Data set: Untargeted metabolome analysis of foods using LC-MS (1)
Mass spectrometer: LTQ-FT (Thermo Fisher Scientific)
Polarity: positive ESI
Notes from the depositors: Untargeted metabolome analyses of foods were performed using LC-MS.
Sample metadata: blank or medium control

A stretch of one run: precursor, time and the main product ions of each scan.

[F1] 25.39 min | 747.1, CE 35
332.6/100%;495.1/57%;641.9/40%

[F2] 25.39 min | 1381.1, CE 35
594.1/100%;1042.7/97%

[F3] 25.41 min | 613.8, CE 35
596.0/100%;610.8/34%;483.0/12%

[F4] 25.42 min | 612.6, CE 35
566.0/100%;482.0/60%;594.9/50%

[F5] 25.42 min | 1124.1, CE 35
793.2/100%;1105.6/50%;670.4/22%

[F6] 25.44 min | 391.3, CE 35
280.0/100%;150.0/89%;261.3/42%;231.5/30%;217.3/25%;167.0/23%;167.9/17%;373.9/13%;
381.4/13%;350.9/9%

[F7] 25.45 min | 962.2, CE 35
817.3/100%;382.3/77%

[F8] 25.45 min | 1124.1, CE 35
449.7/100%

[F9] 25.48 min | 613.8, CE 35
335.4/100%;590.8/71%;579.2/56%;396.5/27%;567.5/27%;545.5/19%

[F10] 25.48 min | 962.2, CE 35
520.2/100%;361.4/91%

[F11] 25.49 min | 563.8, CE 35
343.2/100%;465.8/80%

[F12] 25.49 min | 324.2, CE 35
269.2/100%;268.4/28%;307.0/4%;212.1/4%;289.1/2%

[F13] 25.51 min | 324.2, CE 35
269.2/100%;268.2/27%;213.2/4%;280.2/3%

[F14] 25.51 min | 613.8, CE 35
596.6/100%;613.8/80%;356.3/71%;567.8/60%

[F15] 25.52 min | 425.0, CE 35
322.1/100%;378.9/83%;401.3/68%;251.2/67%;397.5/53%;204.3/50%;122.9/46%;362.9/42%;
362.1/41%;365.1/39%

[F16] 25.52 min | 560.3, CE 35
282.2/100%;504.6/53%

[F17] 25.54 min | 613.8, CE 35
537.4/100%;572.9/59%;595.8/38%;597.0/30%

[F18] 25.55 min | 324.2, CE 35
269.2/100%;268.1/19%

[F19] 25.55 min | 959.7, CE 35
283.9/100%;534.6/91%

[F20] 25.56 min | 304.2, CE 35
286.9/100%;262.9/73%;276.8/17%;286.1/17%;256.0/15%

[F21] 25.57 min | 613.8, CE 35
567.3/100%;610.3/96%;453.4/61%;210.3/60%;338.3/46%;595.2/40%;232.7/32%

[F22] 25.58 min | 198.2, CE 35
107.0/100%;121.0/95%;97.0/82%;113.9/80%;163.0/74%;179.8/68%;110.7/59%;82.8/56%;
95.1/47%;68.9/46%

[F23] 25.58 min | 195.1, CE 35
138.1/100%;133.1/15%;151.1/14%;154.1/13%;89.0/7%;139.2/3%;177.1/2%

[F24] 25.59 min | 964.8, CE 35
832.9/100%

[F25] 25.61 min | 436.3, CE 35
391.1/100%;418.6/7%;387.4/3%;285.0/3%;260.7/3%;167.1/2%

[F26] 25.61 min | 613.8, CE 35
595.9/100%;357.4/64%;488.1/55%

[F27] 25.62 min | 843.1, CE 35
824.4/100%

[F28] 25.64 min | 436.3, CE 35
391.2/100%;390.5/8%;419.0/6%;260.0/3%;394.7/2%;418.0/2%;260.6/2%

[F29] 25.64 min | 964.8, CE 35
276.0/100%;485.0/81%

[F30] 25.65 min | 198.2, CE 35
96.9/100%;83.0/72%;107.0/63%;95.0/44%;71.2/40%;93.0/35%;128.2/34%;120.8/30%;
125.1/28%;114.0/22%

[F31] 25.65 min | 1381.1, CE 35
865.3/100%

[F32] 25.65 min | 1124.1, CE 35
852.3/100%;1124.2/89%;344.1/44%

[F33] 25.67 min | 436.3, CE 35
391.1/100%;149.0/8%;260.8/3%

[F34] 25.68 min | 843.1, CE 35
825.9/100%

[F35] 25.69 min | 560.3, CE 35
399.5/100%

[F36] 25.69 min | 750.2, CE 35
704.2/100%

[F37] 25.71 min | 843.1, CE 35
828.1/100%;503.8/81%

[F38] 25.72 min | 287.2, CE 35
269.3/100%;121.1/46%;268.5/23%;266.3/16%;240.6/15%;224.8/14%

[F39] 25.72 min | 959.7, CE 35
903.0/100%;740.9/57%

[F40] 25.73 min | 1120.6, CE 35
879.1/100%;990.3/30%

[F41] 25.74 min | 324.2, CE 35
268.2/100%;212.1/3%

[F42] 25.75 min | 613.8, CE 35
362.0/100%

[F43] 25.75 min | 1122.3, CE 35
1122.2/100%;990.0/85%;991.0/56%;678.2/56%;778.2/55%;1089.8/26%;890.2/21%;646.2/18%;
891.2/18%;878.3/14%

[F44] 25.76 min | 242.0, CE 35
201.0/100%;185.2/12%;224.4/6%

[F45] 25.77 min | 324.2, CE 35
268.2/100%;212.2/4%

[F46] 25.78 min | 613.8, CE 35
571.6/100%;455.3/98%;516.6/81%;611.7/70%

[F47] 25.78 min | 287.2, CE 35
272.0/100%;245.0/63%;223.0/60%;269.5/55%;243.0/50%;198.9/47%

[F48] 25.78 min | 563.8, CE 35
554.0/100%;348.4/73%

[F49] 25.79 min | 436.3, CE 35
392.1/100%;433.7/27%;418.9/13%;252.1/12%;390.9/6%;406.4/5%;279.1/4%

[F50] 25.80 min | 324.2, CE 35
268.2/100%

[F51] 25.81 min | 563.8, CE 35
557.2/100%;509.8/87%;487.4/73%;371.3/71%;545.2/45%;423.3/39%;506.8/38%;546.5/34%

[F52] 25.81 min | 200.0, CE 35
158.8/100%;83.9/14%;136.2/8%;96.3/7%;122.2/7%;128.7/5%;120.8/5%;83.0/3%

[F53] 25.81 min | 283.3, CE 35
265.1/100%;247.2/46%;151.1/24%;242.2/23%;149.0/19%;177.2/18%;137.0/17%;134.9/13%;
237.2/9%;251.1/5%

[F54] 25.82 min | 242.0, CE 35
200.8/100%;231.1/22%;224.3/18%;197.1/11%

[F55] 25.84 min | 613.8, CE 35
577.7/100%;418.9/32%

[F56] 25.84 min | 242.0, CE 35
201.0/100%;210.2/10%;138.9/8%;224.4/7%;122.4/6%;223.1/6%;183.7/5%;156.2/5%;
196.4/5%;227.2/4%

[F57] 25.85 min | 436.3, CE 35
392.1/100%;419.0/34%;370.9/22%;420.3/7%

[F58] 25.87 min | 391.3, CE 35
207.2/100%;278.9/53%;149.8/52%;280.2/31%;166.9/30%;373.8/29%;167.9/21%

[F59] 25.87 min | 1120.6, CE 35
1102.1/100%

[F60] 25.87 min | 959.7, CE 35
889.2/100%;570.4/30%

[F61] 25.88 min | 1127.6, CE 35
1050.3/100%;971.8/95%;860.1/64%

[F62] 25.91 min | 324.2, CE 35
269.1/100%;268.2/7%;240.2/4%;213.2/3%

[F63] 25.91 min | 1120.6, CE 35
855.1/100%

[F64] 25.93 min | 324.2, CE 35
269.2/100%;268.2/20%;212.1/3%;213.3/3%;198.8/2%

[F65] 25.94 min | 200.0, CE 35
158.9/100%;157.9/15%;83.1/14%;179.7/10%;150.0/8%;141.0/8%;176.8/8%;136.1/7%;
94.0/6%;170.1/6%

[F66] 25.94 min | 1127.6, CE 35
805.7/100%;934.5/25%;1128.0/23%;449.8/11%

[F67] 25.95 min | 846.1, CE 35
786.8/100%

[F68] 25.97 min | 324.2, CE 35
269.3/100%;268.2/33%;307.1/2%

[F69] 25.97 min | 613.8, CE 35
297.7/100%;308.9/7%

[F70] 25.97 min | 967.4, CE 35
966.2/100%

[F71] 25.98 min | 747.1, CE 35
667.1/100%

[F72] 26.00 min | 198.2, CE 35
180.1/100%;82.9/67%;110.8/64%;68.9/44%;128.2/38%;106.9/34%;181.2/32%;137.9/30%;
81.0/28%;156.8/24%

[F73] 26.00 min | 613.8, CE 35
583.4/100%;577.5/74%;595.4/37%;600.0/30%

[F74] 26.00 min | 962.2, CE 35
595.3/100%

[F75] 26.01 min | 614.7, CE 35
424.5/100%;254.1/32%;597.4/14%

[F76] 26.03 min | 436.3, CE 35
391.0/100%;260.8/4%;391.6/3%;138.9/3%

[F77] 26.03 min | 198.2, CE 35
94.9/100%;96.7/89%;107.0/83%;68.9/70%;120.9/69%;99.9/59%;179.9/58%;142.0/55%;
123.0/52%;139.1/43%

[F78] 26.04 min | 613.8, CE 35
570.9/100%;585.7/54%;596.1/48%;584.2/26%

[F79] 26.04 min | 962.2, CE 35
766.3/100%

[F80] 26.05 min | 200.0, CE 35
158.9/100%;96.8/12%;107.0/8%;139.8/7%;83.6/6%;79.8/6%;183.5/6%;165.0/2%

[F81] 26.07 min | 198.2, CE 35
83.0/100%;96.9/86%;156.2/85%;107.1/81%;93.0/62%;157.0/57%;180.0/48%;111.1/41%;
137.9/32%;121.1/28%

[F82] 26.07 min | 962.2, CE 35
779.7/100%;437.1/35%

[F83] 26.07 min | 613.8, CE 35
559.0/100%;583.6/80%;470.3/78%;572.6/37%;536.8/34%;414.1/22%;188.9/15%

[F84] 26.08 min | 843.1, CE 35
743.0/100%

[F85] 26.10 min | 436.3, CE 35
391.1/100%;419.1/3%;378.3/2%;264.8/2%

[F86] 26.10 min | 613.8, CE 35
433.8/100%

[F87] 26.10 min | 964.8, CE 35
924.4/100%;828.8/11%

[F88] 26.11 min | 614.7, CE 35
573.6/100%;567.5/83%;528.1/72%;438.7/66%;460.0/53%

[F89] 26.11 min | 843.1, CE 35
399.8/100%;824.8/44%;732.1/22%

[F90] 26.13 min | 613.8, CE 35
570.7/100%;575.5/87%

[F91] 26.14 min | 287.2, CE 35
269.2/100%;223.2/87%;198.9/61%;187.2/60%;154.8/39%;159.1/24%;224.8/22%

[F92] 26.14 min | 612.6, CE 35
566.0/100%;594.7/95%;567.2/80%;519.7/63%

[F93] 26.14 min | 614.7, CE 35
596.6/100%;453.5/42%;551.8/17%;408.7/14%

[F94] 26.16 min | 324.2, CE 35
268.1/100%;212.2/3%

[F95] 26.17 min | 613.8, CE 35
187.0/100%;415.4/87%;509.7/41%

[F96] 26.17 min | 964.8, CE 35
577.8/100%;875.5/91%;876.6/48%

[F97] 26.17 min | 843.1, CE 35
800.3/100%

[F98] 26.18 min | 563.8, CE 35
545.7/100%;451.1/43%;523.2/41%;370.6/25%

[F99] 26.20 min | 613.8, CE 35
612.2/100%;554.2/64%

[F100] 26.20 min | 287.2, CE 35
245.9/100%;93.1/26%;246.7/22%;269.0/21%;186.8/21%;215.1/18%;242.1/9%

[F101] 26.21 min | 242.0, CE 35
200.8/100%;224.1/28%;110.1/9%;85.2/8%;193.1/8%;233.2/5%;182.9/4%;145.4/3%;
195.9/3%

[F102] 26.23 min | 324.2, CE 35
268.1/100%

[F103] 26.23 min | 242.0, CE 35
200.9/100%;223.3/9%;109.0/6%;121.9/5%;151.3/5%;218.5/4%;98.1/4%;224.1/3%

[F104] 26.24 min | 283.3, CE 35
265.3/100%;247.4/56%;225.0/19%;263.4/14%;223.0/13%;242.9/10%;135.0/9%;96.6/8%;
183.2/8%;109.0/6%

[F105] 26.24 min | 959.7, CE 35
932.8/100%;317.3/13%

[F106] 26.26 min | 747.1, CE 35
732.0/100%;398.5/33%

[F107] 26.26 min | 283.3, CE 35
265.3/100%;238.0/28%;247.4/23%;239.1/15%;132.9/14%;177.0/14%;266.1/12%;95.2/12%;
242.0/10%;195.2/9%

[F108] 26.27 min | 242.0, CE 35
200.8/100%;164.1/14%;168.2/5%;224.1/5%;133.1/4%;186.0/2%

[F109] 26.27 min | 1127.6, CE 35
952.1/100%;678.4/86%

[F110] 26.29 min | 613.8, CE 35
596.5/100%;613.8/92%;485.4/22%;486.2/13%

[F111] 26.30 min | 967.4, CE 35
948.4/100%;746.4/61%

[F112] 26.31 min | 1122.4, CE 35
990.0/100%;891.6/25%;878.1/20%;746.4/17%;1122.4/17%;777.9/15%;890.2/12%;991.2/10%;
533.9/9%;1085.7/7%

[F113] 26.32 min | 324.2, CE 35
269.3/100%;268.3/28%;213.0/2%;267.4/2%

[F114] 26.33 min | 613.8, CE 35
415.5/100%;180.1/62%

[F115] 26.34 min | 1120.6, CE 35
1121.0/100%

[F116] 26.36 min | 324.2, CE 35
269.2/100%;268.3/25%;213.1/3%;209.1/3%;297.2/2%

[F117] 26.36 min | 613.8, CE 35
568.9/100%;595.4/84%;613.9/68%;540.3/47%;555.9/26%;468.0/21%

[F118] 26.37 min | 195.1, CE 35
138.0/100%;153.8/25%;177.0/25%;133.0/18%;174.1/11%;88.7/9%;139.2/7%;110.9/6%;
179.0/4%;150.9/3%
